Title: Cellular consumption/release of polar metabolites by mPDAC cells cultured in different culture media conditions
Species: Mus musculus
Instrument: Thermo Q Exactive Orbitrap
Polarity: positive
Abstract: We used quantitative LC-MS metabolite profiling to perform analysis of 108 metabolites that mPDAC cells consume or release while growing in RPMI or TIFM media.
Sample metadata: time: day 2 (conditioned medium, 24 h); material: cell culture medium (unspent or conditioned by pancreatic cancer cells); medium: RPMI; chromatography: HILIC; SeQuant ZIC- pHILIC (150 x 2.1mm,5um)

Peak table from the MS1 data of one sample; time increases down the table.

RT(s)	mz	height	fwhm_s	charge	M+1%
345	120.066	6.4e4	17	-	-
345	164.113	6.3e4	14	-	-
346	230.140	4.9e5	38	1	17
346	258.134	4.3e5	24	1	17
346	316.138	3.8e5	26	1	17
346	73.538	1.6e5	20	-	-
346	638.097	8.7e4	12	-	-
346	149.083	8.2e4	23	-	-
346	397.199	7.8e4	10	-	-
346	372.133	6.8e4	19	-	-
346	234.919	5.3e4	23	-	-
346	203.115	5.2e4	18	-	-
346	464.020	4.4e4	7	-	-
347	347.094	1.5e5	25	-	-
347	142.056	1.4e5	17	-	-
347	158.097	6.8e4	46	-	-
347	668.263	6.4e4	16	-	-
347	296.124	5.9e4	10	-	-
347	250.989	5.6e4	26	-	-
347	181.100	5.6e4	13	-	-
347	335.158	4.8e4	11	-	-
348	248.150	2.3e5	23	1	14
348	189.089	2.1e5	16	-	-
348	136.043	1.6e5	26	-	-
348	294.178	1.1e5	16	-	-
348	398.129	7.2e4	24	-	-
348	212.150	6.7e4	40	-	-
348	865.331	5.8e4	12	-	-
348	232.191	5.0e4	19	-	-
348	340.669	4.4e4	7	-	-
351	132.066	2.4e5	18	-	-
351	250.081	8.3e4	18	-	-
351	117.066	7.6e4	30	-	-
351	934.500	7.5e4	8	-	-
351	82.048	5.9e4	29	-	-
351	320.152	4.4e4	20	-	-
352	307.142	2.5e5	16	-	-
352	335.032	7.7e4	8	-	-
352	553.823	6.1e4	7	-	-
352	523.471	4.5e4	12	-	-
353	369.154	3.3e5	11	-	-
353	159.028	9.9e4	18	-	-
353	83.411	7.3e4	6	-	-
353	522.874	6.6e4	31	-	-
353	165.042	6.0e4	8	-	-
353	136.097	5.9e4	31	-	-
353	341.047	5.7e4	8	-	-
353	159.582	5.3e4	14	-	-
353	256.176	5.1e4	17	-	-
353	540.537	4.5e4	11	-	-
354	159.090	4.7e5	14	-	-
354	143.060	4.5e5	18	-	-
354	141.060	3.9e5	13	-	-
354	142.057	2.7e5	14	-	-
354	142.069	2.7e5	17	-	-
354	180.019	2.3e5	16	-	-
354	187.121	1.4e5	16	-	-
354	455.190	9.0e4	10	-	-
354	142.045	6.5e4	10	-	-
354	142.050	6.4e4	8	-	-
354	211.170	6.1e4	32	-	-
354	140.119	5.9e4	19	-	-
356	183.090	4.4e5	17	-	-
356	280.140	4.3e5	24	-	-
356	142.080	8.7e4	6	-	-
356	305.100	7.9e4	11	-	-
357	322.911	8.3e4	38	-	-
357	142.078	6.3e4	12	-	-
357	213.143	4.8e4	13	-	-
357	258.141	4.6e4	8	-	-
360	102.067	4.6e5	14	-	-
360	195.135	3.9e5	17	-	-
360	662.509	8.5e4	17	-	-
360	128.071	6.4e4	38	-	-
360	202.095	6.3e4	7	-	-
360	384.585	5.2e4	56	-	-
362	159.528	1.7e5	11	-	-
362	142.134	8.5e4	18	-	-
362	157.170	6.6e4	22	-	-
362	74.234	6.1e4	8	-	-
363	342.203	1.1e5	11	-	-
363	147.081	1.0e5	14	-	-
363	168.946	8.0e4	14	-	-
363	170.118	7.7e4	13	-	-
363	128.709	6.9e4	18	-	-
363	281.143	6.3e4	18	-	-
364	398.375	4.4e5	13	-	-
364	268.141	1.6e5	14	-	-
364	341.050	1.6e5	15	-	-
364	380.338	1.1e5	19	-	-
364	262.129	1.0e5	16	-	-
364	199.145	8.4e4	53	-	-
364	132.166	8.3e4	7	-	-
364	168.066	7.5e4	17	-	-
364	80.151	5.6e4	25	-	-
365	440.386	1.7e5	22	-	-
365	210.088	1.5e5	25	-	-
365	175.120	1.4e5	53	-	-
365	132.079	1.3e5	11	-	-
365	212.128	1.0e5	38	-	-
365	339.187	9.6e4	12	-	-
365	662.497	9.3e4	22	-	-
365	180.102	9.1e4	12	-	-
365	517.423	8.0e4	7	-	-
365	243.183	7.4e4	7	-	-
365	94.053	6.5e4	5	-	-
365	72.699	5.9e4	15	-	-
366	202.100	4.9e5	14	-	-
366	132.085	4.4e5	18	-	-
366	132.093	3.9e5	11	-	-
366	155.091	3.0e5	11	-	-
366	258.109	2.4e5	15	-	-
366	310.311	2.2e5	67	-	-
366	444.272	1.6e5	13	-	-
366	159.584	1.5e5	15	-	-
366	115.059	1.4e5	14	-	-
366	350.414	1.3e5	17	-	-
366	116.107	1.2e5	9	-	-
366	162.562	9.9e4	20	-	-
366	496.421	9.0e4	5	-	-
366	98.841	7.0e4	13	-	-
366	102.889	6.3e4	19	-	-
367	166.098	5.9e5	107	-	-
367	193.134	3.0e5	59	-	-
367	228.124	2.1e5	15	-	-
367	159.467	1.4e5	19	-	-
367	424.000	1.3e5	16	-	-
367	464.257	1.3e5	12	-	-
367	668.192	1.1e5	7	-	-
367	454.006	1.1e5	8	-	-
367	225.124	1.1e5	34	-	-
367	384.584	1.0e5	13	-	-
367	303.229	1.0e5	20	-	-
367	82.048	1.0e5	12	-	-
367	88.793	1.0e5	8	-	-
367	119.962	9.9e4	17	-	-
367	149.337	9.7e4	18	-	-
367	189.149	9.6e4	22	-	-
367	312.403	9.5e4	7	-	-
367	73.029	8.7e4	20	-	-
367	115.988	8.5e4	12	-	-
367	88.810	7.3e4	15	-	-
367	81.562	7.1e4	18	-	-
369	209.093	5.9e5	15	-	-
369	176.066	4.0e5	15	-	-
369	144.103	2.5e5	12	-	-
369	218.123	2.3e5	17	-	-
369	824.702	2.2e5	8	-	-
369	154.045	1.9e5	30	-	-
369	470.441	1.8e5	18	-	-
369	329.143	1.5e5	13	-	-
369	522.380	1.5e5	21	-	-
369	172.097	1.5e5	89	-	-
369	662.517	1.4e5	15	-	-
369	192.066	1.4e5	14	-	-
369	294.448	1.3e5	18	-	-
369	198.113	1.2e5	34	-	-
369	586.853	1.1e5	11	-	-
369	216.327	1.1e5	18	-	-
369	325.180	1.1e5	13	-	-
369	98.830	1.1e5	11	-	-
369	395.812	1.0e5	9	-	-
369	202.164	9.9e4	26	-	-
369	186.077	9.9e4	13	-	-
369	826.718	9.8e4	19	-	-
369	85.210	9.5e4	7	-	-
369	168.775	9.0e4	6	-	-
369	85.214	8.8e4	11	-	-
369	281.170	8.8e4	8	-	-
369	115.991	8.7e4	9	-	-
369	320.607	8.6e4	18	-	-
369	89.217	8.4e4	15	-	-
369	85.207	8.2e4	16	-	-
369	74.852	7.9e4	12	-	-
369	98.826	7.9e4	16	-	-
369	217.119	7.6e4	12	-	-
369	103.912	7.5e4	18	-	-
370	257.150	2.9e5	64	-	-
370	425.302	2.5e5	11	-	-
370	159.528	2.5e5	14	-	-
370	514.314	1.9e5	14	-	-
370	216.059	1.7e5	14	-	-
370	115.977	1.2e5	12	-	-
370	287.220	1.2e5	16	-	-
370	126.066	1.1e5	19	-	-
370	107.608	1.1e5	17	-	-
370	232.649	1.0e5	15	-	-
370	360.180	1.0e5	21	-	-
370	411.559	9.0e4	14	-	-
370	93.019	8.5e4	8	-	-
370	98.002	8.3e4	13	-	-
370	117.451	7.2e4	20	-	-
370	113.827	7.0e4	12	-	-
370	78.775	6.2e4	14	-	-
370	74.539	6.2e4	12	-	-
371	355.369	3.7e5	256	1	28
371	159.525	2.9e5	19	-	-
371	400.245	2.7e5	21	-	-
371	336.327	2.1e5	21	-	-
371	865.321	1.8e5	14	-	-
